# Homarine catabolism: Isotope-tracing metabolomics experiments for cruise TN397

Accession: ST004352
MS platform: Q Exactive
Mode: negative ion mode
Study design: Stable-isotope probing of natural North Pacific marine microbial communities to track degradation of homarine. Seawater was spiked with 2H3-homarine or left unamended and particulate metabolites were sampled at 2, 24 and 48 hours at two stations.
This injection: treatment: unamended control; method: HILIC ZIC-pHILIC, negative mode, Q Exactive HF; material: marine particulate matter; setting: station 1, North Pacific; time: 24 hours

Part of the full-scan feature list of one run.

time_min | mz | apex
2.13 | 123.0667 | 3.0e5
2.13 | 174.0780 | 2.6e5
2.13 | 148.0621 | 2.5e5
2.13 | 119.0605 | 2.3e5
2.13 | 119.0241 | 2.2e5
2.13 | 160.0510 | 2.2e5
2.13 | 146.0352 | 2.1e5
2.13 | 135.0303 | 1.7e5
2.13 | 95.0604 | 1.7e5
2.13 | 193.1079 | 1.5e5
2.13 | 188.0936 | 1.4e5
2.13 | 169.0510 | 1.3e5
2.13 | 146.0545 | 1.3e5
2.13 | 155.0355 | 1.2e5
2.13 | 110.0237 | 1.2e5
2.13 | 107.0605 | 8.7e4
2.13 | 200.0574 | 8.6e4
2.13 | 122.0542 | 8.2e4
2.13 | 158.0353 | 7.7e4
2.13 | 187.0980 | 7.3e4
2.13 | 237.0895 | 7.2e4
2.13 | 215.0686 | 5.5e4
2.13 | 177.0413 | 5.2e4
2.13 | 149.0349 | 5.0e4
2.13 | 174.0416 | 4.4e4
2.16 | 115.0391 | 1.4e5
2.16 | 352.1335 | 5.8e4
2.17 | 84.0444 | 1.3e5
2.17 | 175.0019 | 8.5e4
2.17 | 164.0572 | 8.4e4
2.17 | 82.0481 | 6.7e4
2.17 | 112.0587 | 5.0e4
2.19 | 69.0083 | 4.0e5
2.19 | 162.9023 | 1.7e5
2.19 | 68.0243 | 1.0e5
2.19 | 66.0166 | 9.3e4
2.19 | 92.9946 | 4.0e4
2.20 | 237.1245 | 3.7e5
2.20 | 110.0431 | 2.1e5
2.20 | 61.0047 | 1.4e5
